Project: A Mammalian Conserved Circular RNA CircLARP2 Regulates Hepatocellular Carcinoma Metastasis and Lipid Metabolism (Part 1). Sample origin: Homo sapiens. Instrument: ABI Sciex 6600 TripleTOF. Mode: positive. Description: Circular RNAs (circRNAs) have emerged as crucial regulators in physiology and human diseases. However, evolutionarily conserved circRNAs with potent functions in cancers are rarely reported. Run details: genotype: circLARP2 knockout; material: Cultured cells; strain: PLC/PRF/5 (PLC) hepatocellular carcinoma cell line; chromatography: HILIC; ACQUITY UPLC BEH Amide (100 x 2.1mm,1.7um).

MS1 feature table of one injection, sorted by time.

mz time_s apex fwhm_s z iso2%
405.162 474 3.8e3 6 - -
353.015 474 3.3e3 9 - -
338.039 474 2.9e3 8 - -
753.272 474 2.8e3 7 - -
760.561 474 2.5e3 5 - -
364.135 475 4.3e3 5 - -
340.087 475 3.5e3 16 - -
417.159 475 3.1e3 3 - -
812.388 475 2.6e3 3 2 -
262.049 475 1.6e4 16 - -
320.107 475 1.2e4 5 1 -
696.980 475 7.5e3 4 1 -
664.110 475 6.4e3 19 - -
296.114 475 5.6e3 31 1 -
324.055 475 5.3e3 11 - -
274.014 475 5.1e3 14 - -
439.119 475 3.6e3 11 1 -
146.026 475 3.5e3 29 - -
259.112 475 3.1e3 14 - -
305.164 475 2.4e3 17 - -
391.143 476 1.0e4 4 1 -
647.594 476 5.4e3 3 2 -
200.067 476 5.0e3 12 - -
350.116 476 4.3e3 6 - -
718.962 476 2.3e3 5 - -
426.989 477 1.7e4 10 - -
247.094 477 1.7e4 12 1 -
406.010 477 1.2e4 10 - -
444.029 477 5.4e3 4 - -
470.261 477 3.4e3 7 1 -
280.137 477 3.4e3 18 - -
809.003 477 3.2e3 9 - -
112.050 477 2.6e3 19 - -
364.063 478 3.2e3 11 - -
263.050 478 2.3e3 15 - -
1151.193 478 5.4e3 4 1 -
470.255 478 3.6e3 7 1 -
957.116 478 3.4e3 3 - -
869.205 478 2.8e3 16 - -
189.134 478 2.8e3 22 - -
235.633 479 6.8e3 4 - -
391.054 479 6.6e3 7 - -
863.904 479 5.6e3 4 - -
413.257 479 5.0e3 8 2 -
337.089 479 3.9e3 13 - -
448.969 479 2.3e3 6 - -
271.150 479 2.3e3 4 - -
249.053 480 1.4e4 13 - -
636.082 480 1.1e4 3 2 -
276.153 480 9.7e3 12 - -
303.047 480 4.9e3 9 - -
863.474 480 4.4e3 4 - -
863.757 480 3.5e3 4 - -
1007.214 480 3.4e3 3 - -
327.068 480 3.1e3 9 - -
1007.379 480 3.0e3 4 - -
676.042 480 2.4e3 7 - -
654.058 480 1.3e4 4 1 -
248.034 480 6.9e3 14 - -
261.037 480 5.8e3 6 - -
613.154 481 2.0e4 4 1 -
127.038 481 3.0e3 6 - -
225.014 481 2.6e3 7 - -
760.687 481 2.5e3 10 - -
598.064 482 1.8e4 4 - -
603.022 482 1.4e4 4 1 -
196.072 482 7.9e3 16 - -
186.051 482 6.5e3 14 - -
635.593 482 5.5e3 3 - -
809.010 482 5.4e3 9 1 -
859.730 482 4.7e3 4 3 -
307.032 482 4.4e3 10 - -
336.046 482 3.9e3 7 - -
657.183 482 3.8e3 3 - -
868.922 482 3.7e3 15 - -
793.672 482 3.5e3 3 - -
625.002 482 2.9e3 4 - -
407.011 482 2.7e3 10 - -
793.929 482 2.3e3 4 - -
556.135 483 8.1e3 5 1 15
911.943 483 4.2e3 2 2 -
192.032 483 4.0e3 27 - -
304.068 483 3.8e3 5 - -
220.079 483 3.5e3 32 - -
138.055 483 3.1e3 9 - -
291.153 483 2.9e3 4 - -
70.064 483 2.9e3 12 - -
339.106 483 7.6e3 12 - -
335.061 483 5.6e3 11 - -
250.036 483 5.6e3 13 - -
425.107 483 5.3e3 7 - -
396.138 483 5.1e3 2 - -
442.745 483 4.9e3 7 2 -
685.178 483 4.8e3 3 1 -
332.071 483 4.7e3 7 - -
344.057 483 4.6e3 3 - -
370.073 483 4.2e3 11 - -
760.557 483 4.1e3 12 - -
293.096 483 3.3e3 8 - -
529.980 483 3.0e3 8 - -
